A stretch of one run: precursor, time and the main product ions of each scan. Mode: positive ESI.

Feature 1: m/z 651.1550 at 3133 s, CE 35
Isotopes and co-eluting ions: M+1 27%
<peaks>
271.121  999
433.171  50
475.131  25
519.138  567
565.060  53
</peaks>

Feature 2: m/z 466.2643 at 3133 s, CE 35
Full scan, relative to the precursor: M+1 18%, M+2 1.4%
<peaks>
136.978  81
150.078  24
153.829  51
175.000  24
221.209  39
223.075  45
233.110  40
240.881  92
258.255  279
258.875  287
269.061  108
272.025  27
276.941  56
290.301  39
294.231  85
295.087  999
312.717  42
317.092  69
330.072  205
332.301  32
379.025  26
380.218  46
421.078  31
422.278  274
428.880  42
430.805  46
448.345  126
449.250  71
</peaks>

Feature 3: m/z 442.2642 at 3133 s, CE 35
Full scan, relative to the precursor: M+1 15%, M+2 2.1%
<peaks>
132.913  65
147.194  24
163.004  79
168.998  31
176.085  28
189.153  27
204.943  24
250.172  30
259.119  95
262.873  199
277.130  57
279.125  28
292.856  518
294.922  999
302.367  24
309.959  71
319.304  57
353.312  29
372.242  21
379.254  31
384.873  34
399.208  24
405.159  73
420.861  21
423.962  297
425.286  63
</peaks>

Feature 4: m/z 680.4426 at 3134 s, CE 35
<peaks>
219.148  34
220.855  73
234.856  170
249.118  37
253.063  46
265.144  160
278.810  189
322.905  156
353.169  99
366.805  136
410.888  196
429.183  46
441.136  58
455.002  115
465.312  36
498.983  103
516.985  93
525.261  59
542.826  38
556.980  52
561.167  104
627.048  83
643.641  37
648.295  113
662.676  320
663.303  999
667.656  38
670.771  40
</peaks>

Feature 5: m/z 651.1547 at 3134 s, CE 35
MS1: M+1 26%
<peaks>
271.069  999
272.094  736
403.177  20
404.137  22
433.068  32
434.117  42
476.228  37
519.128  350
520.128  732
565.068  37
566.052  76
</peaks>

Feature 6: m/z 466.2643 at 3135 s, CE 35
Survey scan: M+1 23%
<peaks>
161.027  50
169.156  56
172.932  41
176.931  38
222.995  52
233.136  43
240.966  176
251.208  60
256.951  43
258.066  168
258.862  619
263.176  41
269.035  137
272.014  42
276.692  79
279.045  39
287.115  59
295.110  999
317.165  148
330.038  237
380.214  46
407.105  50
422.263  455
431.064  69
438.298  76
447.362  73
448.215  181
449.176  151
</peaks>

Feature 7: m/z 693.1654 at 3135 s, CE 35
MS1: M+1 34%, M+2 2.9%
<peaks>
271.026  158
272.110  122
273.201  26
299.138  62
315.092  999
477.078  55
519.081  63
520.164  62
521.140  21
563.099  423
608.301  37
609.085  79
</peaks>

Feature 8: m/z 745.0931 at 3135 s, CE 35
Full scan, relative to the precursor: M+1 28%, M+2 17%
<peaks>
301.211  60
341.383  38
407.205  75
477.776  41
479.090  59
488.330  53
496.980  87
566.382  60
572.326  47
573.607  55
581.300  94
582.315  165
591.882  120
595.241  44
602.646  44
612.896  49
631.299  76
674.036  50
683.512  54
684.780  42
690.548  50
691.255  50
696.170  44
703.961  999
709.382  57
723.640  97
726.398  440
727.442  143
</peaks>

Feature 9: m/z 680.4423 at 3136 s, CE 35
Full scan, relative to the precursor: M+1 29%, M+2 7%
<peaks>
221.198  52
234.828  101
265.050  105
270.872  66
278.893  153
297.033  40
309.032  103
322.859  287
353.232  82
366.971  63
397.099  53
410.975  128
436.228  41
454.952  49
498.105  40
498.953  64
517.083  155
524.905  34
542.738  44
557.158  52
561.291  91
586.983  44
626.891  41
636.180  38
647.540  51
648.346  94
662.156  342
663.225  999
</peaks>

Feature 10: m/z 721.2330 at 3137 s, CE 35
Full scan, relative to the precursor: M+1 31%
<peaks>
271.043  999
433.030  425
559.116  77
</peaks>

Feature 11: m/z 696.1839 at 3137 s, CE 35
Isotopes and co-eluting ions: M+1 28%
<peaks>
271.141  21
299.098  62
300.136  20
315.175  999
316.179  75
477.096  42
519.136  39
563.128  413
564.105  52
609.028  81
</peaks>

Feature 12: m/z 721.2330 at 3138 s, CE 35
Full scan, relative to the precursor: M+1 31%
<peaks>
271.085  999
272.055  295
433.097  471
434.065  173
559.215  108
560.325  87
703.225  22
</peaks>

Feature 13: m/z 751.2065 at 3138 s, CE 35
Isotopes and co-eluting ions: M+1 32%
<peaks>
271.019  623
433.108  68
475.130  22
503.153  53
519.077  999
665.093  29
</peaks>

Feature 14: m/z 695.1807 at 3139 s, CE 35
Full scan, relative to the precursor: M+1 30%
<peaks>
271.088  37
272.125  27
299.057  69
300.174  21
315.086  999
477.009  40
519.069  41
563.043  401
609.038  70
</peaks>

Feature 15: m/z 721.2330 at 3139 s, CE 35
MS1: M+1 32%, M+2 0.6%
<peaks>
271.092  999
433.060  420
559.239  76
</peaks>

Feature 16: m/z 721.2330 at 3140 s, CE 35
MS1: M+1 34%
<peaks>
271.065  999
433.058  409
559.269  81
</peaks>

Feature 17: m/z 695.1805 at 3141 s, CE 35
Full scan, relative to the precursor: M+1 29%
<peaks>
299.129  58
300.155  21
315.159  999
316.190  72
477.068  44
519.121  35
563.072  408
564.156  50
608.990  79
</peaks>

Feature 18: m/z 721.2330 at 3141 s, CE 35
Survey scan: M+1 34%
<peaks>
271.033  999
272.101  527
433.043  398
434.188  353
542.276  29
559.183  128
560.177  154
704.256  25
</peaks>

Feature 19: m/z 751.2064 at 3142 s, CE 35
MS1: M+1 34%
<peaks>
271.087  714
433.080  60
475.143  22
503.162  68
519.136  999
665.068  21
</peaks>

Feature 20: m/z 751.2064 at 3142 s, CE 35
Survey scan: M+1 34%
<peaks>
271.075  704
272.115  486
313.105  22
433.148  50
434.203  56
475.122  23
476.231  34
503.226  45
504.166  72
519.129  633
520.199  999
666.213  31
734.205  27
</peaks>

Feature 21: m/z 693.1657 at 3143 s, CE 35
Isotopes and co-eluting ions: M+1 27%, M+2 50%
<peaks>
271.093  999
445.132  42
475.078  25
501.072  20
519.181  354
607.048  118
675.163  35
</peaks>

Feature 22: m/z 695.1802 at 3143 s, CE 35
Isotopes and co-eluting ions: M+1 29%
<peaks>
299.081  71
300.165  61
301.106  46
315.120  999
316.137  861
317.150  743
449.152  21
478.205  40
479.159  59
520.349  24
521.141  50
563.051  98
564.239  275
565.219  610
610.135  30
611.093  147
652.957  31
679.203  25
</peaks>

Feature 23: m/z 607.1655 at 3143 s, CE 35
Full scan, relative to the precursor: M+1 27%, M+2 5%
<peaks>
271.019  999
403.208  28
475.088  707
</peaks>

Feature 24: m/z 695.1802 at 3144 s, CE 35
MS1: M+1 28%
<peaks>
299.035  86
300.127  76
301.169  66
315.171  999
316.153  765
317.118  688
476.893  20
477.994  24
479.116  60
520.198  23
521.287  64
547.165  29
563.080  88
564.146  176
565.142  710
610.142  24
611.152  145
653.096  31
679.071  44
</peaks>

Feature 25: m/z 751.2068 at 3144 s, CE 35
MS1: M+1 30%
<peaks>
270.979  520
272.042  435
433.022  27
434.066  59
475.296  25
476.258  21
503.326  34
504.278  86
519.080  414
520.133  999
666.117  28
734.179  40
</peaks>

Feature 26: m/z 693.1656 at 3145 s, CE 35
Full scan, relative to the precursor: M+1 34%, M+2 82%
<peaks>
271.090  999
313.031  20
445.135  42
475.013  21
519.121  331
607.067  111
675.243  31
</peaks>

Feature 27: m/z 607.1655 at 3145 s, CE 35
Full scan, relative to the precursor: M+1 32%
<peaks>
271.065  999
475.041  655
</peaks>

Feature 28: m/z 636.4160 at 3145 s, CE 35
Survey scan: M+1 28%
<peaks>
191.027  59
221.123  86
237.180  50
239.045  208
253.084  58
265.117  245
278.889  363
283.171  298
292.855  88
297.166  559
309.146  132
323.011  999
327.182  72
336.901  636
341.171  701
353.684  60
367.004  675
381.006  998
385.115  209
398.151  98
411.013  46
425.101  317
442.275  49
469.191  35
474.313  178
574.236  50
600.317  70
618.330  328
</peaks>

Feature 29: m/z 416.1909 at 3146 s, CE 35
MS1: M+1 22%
<peaks>
133.130  202
150.001  211
248.869  170
252.233  139
266.149  116
283.230  120
284.130  352
285.932  146
295.109  133
299.153  162
310.094  271
327.096  142
340.738  116
348.711  198
352.697  218
356.366  424
367.330  202
371.362  147
372.394  168
373.074  129
388.153  214
388.972  215
397.356  272
398.234  999
398.987  522
400.877  442
401.684  418
404.912  135
</peaks>

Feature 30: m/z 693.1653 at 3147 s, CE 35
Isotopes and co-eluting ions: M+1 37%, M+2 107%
<peaks>
271.079  999
445.266  38
519.178  372
607.127  92
</peaks>

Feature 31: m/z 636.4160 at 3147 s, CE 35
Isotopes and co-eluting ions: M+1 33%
<peaks>
191.052  99
221.010  114
235.041  140
237.166  95
239.177  163
252.963  48
264.985  227
278.945  361
283.151  195
292.939  146
297.071  778
309.258  125
323.117  999
327.200  45
336.992  691
340.371  118
341.146  518
353.321  48
354.309  125
367.072  893
380.329  58
381.062  825
385.389  54
398.259  51
425.180  132
474.396  143
600.331  78
618.290  268
</peaks>

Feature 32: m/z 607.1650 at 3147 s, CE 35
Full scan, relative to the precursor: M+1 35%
<peaks>
271.058  999
403.145  32
475.103  713
589.226  22
</peaks>

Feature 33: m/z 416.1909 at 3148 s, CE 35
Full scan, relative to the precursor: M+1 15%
<peaks>
133.086  999
149.853  121
151.914  48
194.982  59
218.046  51
240.109  153
248.939  242
251.125  62
254.115  251
258.986  65
270.023  110
273.952  107
276.868  62
300.233  48
322.301  72
327.837  164
346.338  87
349.979  66
353.001  89
354.258  55
365.947  125
370.260  55
371.871  339
385.159  110
398.309  384
399.095  91
401.298  103
406.300  135
</peaks>

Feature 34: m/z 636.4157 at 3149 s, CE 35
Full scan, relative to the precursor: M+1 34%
<peaks>
218.903  43
221.068  173
234.852  54
239.279  66
253.103  47
264.936  91
278.849  250
283.185  169
293.257  54
296.291  63
297.251  360
308.969  183
322.982  713
327.316  88
337.076  500
340.081  80
341.123  352
353.414  43
367.044  999
381.015  461
383.862  39
385.252  83
398.335  41
411.166  126
424.902  83
474.319  150
600.399  45
618.313  144
</peaks>

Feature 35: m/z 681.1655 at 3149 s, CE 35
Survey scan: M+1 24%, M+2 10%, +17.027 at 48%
<peaks>
258.159  26
286.160  91
301.047  999
433.099  27
463.067  58
505.126  34
513.028  27
549.107  501
595.126  62
663.277  28
</peaks>

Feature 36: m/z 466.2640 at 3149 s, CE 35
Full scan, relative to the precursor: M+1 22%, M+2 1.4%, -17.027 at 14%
<peaks>
136.978  116
173.111  186
174.086  258
176.118  83
180.167  114
188.111  90
206.128  86
222.034  87
225.156  75
234.255  121
250.963  179
252.201  227
259.153  73
259.970  108
264.142  137
269.089  180
270.003  218
287.042  481
288.165  999
294.311  83
294.958  357
296.103  393
305.279  87
318.198  175
423.194  116
439.186  85
449.113  316
458.041  300
</peaks>

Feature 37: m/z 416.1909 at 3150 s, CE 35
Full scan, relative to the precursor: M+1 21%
<peaks>
133.057  585
199.165  128
226.196  70
237.247  52
243.246  68
248.816  87
266.928  92
282.069  155
284.206  256
288.157  60
289.113  135
294.770  119
304.009  108
323.380  116
325.187  171
333.656  66
339.265  161
358.678  133
369.714  86
370.992  75
379.251  214
381.320  206
384.018  125
387.363  68
388.399  204
389.192  167
398.342  999
399.040  64
</peaks>

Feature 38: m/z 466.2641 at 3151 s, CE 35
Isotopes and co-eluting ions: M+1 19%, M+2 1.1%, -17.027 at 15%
<peaks>
172.992  172
174.015  101
174.948  78
219.037  113
234.158  126
241.947  54
252.236  118
257.130  112
258.296  128
258.985  91
259.796  106
282.193  108
287.023  416
288.199  999
295.056  182
295.895  80
299.141  104
300.084  81
305.294  102
317.756  222
319.340  56
345.210  76
376.075  72
419.268  76
423.171  156
449.146  472
449.774  255
458.232  187
</peaks>

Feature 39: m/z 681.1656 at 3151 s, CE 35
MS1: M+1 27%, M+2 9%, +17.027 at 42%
<peaks>
258.115  31
286.122  94
301.179  999
433.080  24
463.067  52
505.169  35
513.005  36
549.053  481
595.037  52
663.109  21
</peaks>

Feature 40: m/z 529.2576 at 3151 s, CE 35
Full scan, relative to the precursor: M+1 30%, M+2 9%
<peaks>
249.121  59
261.120  173
342.303  33
353.236  24
382.278  62
390.298  37
399.874  21
447.312  24
453.197  20
471.187  648
483.283  41
485.354  30
497.346  49
500.445  21
510.736  49
511.359  999
</peaks>

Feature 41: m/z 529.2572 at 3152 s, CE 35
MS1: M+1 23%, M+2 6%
<peaks>
221.115  23
249.083  43
250.954  59
261.181  279
279.031  23
342.214  29
355.168  26
382.260  85
390.118  66
400.182  94
442.404  21
453.308  35
455.384  37
471.220  808
479.302  41
485.305  37
496.457  21
497.264  34
511.228  999
</peaks>

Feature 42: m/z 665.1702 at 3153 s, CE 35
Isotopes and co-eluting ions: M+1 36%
<peaks>
271.135  999
433.170  26
515.198  22
533.112  613
565.104  23
</peaks>

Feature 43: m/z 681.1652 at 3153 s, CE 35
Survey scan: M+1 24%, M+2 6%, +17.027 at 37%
<peaks>
257.975  24
286.029  90
301.073  999
463.038  44
469.053  21
505.099  31
512.995  31
549.102  485
595.063  49
</peaks>

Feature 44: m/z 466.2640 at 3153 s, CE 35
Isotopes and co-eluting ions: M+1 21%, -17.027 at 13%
<peaks>
155.085  68
173.902  86
191.192  82
222.131  75
234.127  111
241.037  95
252.004  126
258.302  198
259.999  90
265.171  100
270.144  188
287.279  588
288.197  999
295.169  171
296.015  145
300.349  77
317.299  85
318.091  85
333.403  84
335.005  72
379.243  124
409.165  126
423.177  353
431.326  101
449.221  229
450.095  173
452.113  70
458.312  193
</peaks>

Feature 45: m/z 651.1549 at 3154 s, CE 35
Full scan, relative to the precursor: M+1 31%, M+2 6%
<peaks>
271.093  999
433.109  41
475.150  21
519.102  584
565.016  46
</peaks>

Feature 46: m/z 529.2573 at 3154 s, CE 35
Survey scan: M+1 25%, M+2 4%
<peaks>
249.164  23
251.133  42
261.265  274
279.209  21
342.096  23
382.225  67
397.175  21
455.146  59
465.498  29
466.220  42
471.317  717
485.284  24
497.117  24
511.257  999
512.098  30
</peaks>

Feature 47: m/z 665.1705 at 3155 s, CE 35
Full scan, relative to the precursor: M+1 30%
<peaks>
271.040  999
433.098  29
533.133  621
565.033  27
</peaks>

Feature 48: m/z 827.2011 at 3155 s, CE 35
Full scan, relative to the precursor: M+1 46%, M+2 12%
<peaks>
271.063  609
291.110  47
433.127  71
475.177  34
519.099  999
557.105  24
579.192  67
651.172  28
740.971  32
809.212  21
</peaks>

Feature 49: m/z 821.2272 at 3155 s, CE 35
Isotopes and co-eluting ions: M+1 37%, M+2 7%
<peaks>
270.939  145
287.041  852
292.142  37
295.253  43
325.140  137
329.062  41
337.168  197
355.193  504
372.970  96
387.266  36
487.242  47
495.697  36
516.949  999
519.218  125
527.113  33
535.015  199
550.266  42
572.458  40
645.397  44
659.457  90
689.460  80
759.462  54
772.463  116
773.158  163
777.218  191
785.213  89
802.682  464
803.405  248
</peaks>

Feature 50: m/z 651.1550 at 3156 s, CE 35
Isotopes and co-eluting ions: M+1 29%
<peaks>
271.075  999
403.248  28
433.152  49
475.152  27
519.092  595
565.101  53
</peaks>

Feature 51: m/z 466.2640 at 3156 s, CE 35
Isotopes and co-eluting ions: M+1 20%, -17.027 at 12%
<peaks>
172.979  181
191.025  141
192.946  106
202.960  94
217.922  193
221.225  93
257.195  305
265.858  128
269.124  119
277.265  116
279.044  220
285.173  125
287.253  999
289.969  124
294.706  368
298.321  124
316.291  114
317.147  293
364.308  103
378.982  160
422.209  217
430.276  114
438.172  111
448.372  654
449.468  426
451.125  204
456.965  168
458.154  116
</peaks>

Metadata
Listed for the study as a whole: Petroselinum crispum, blank sample
MS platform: LTQ-FT (Thermo Fisher Scientific)
Sample: organism: Petroselinum crispum; treatment: greenhouse grown; tissue: shoot; cultivar: Paramount
Title: LC-MS analysis of parsley
Accession: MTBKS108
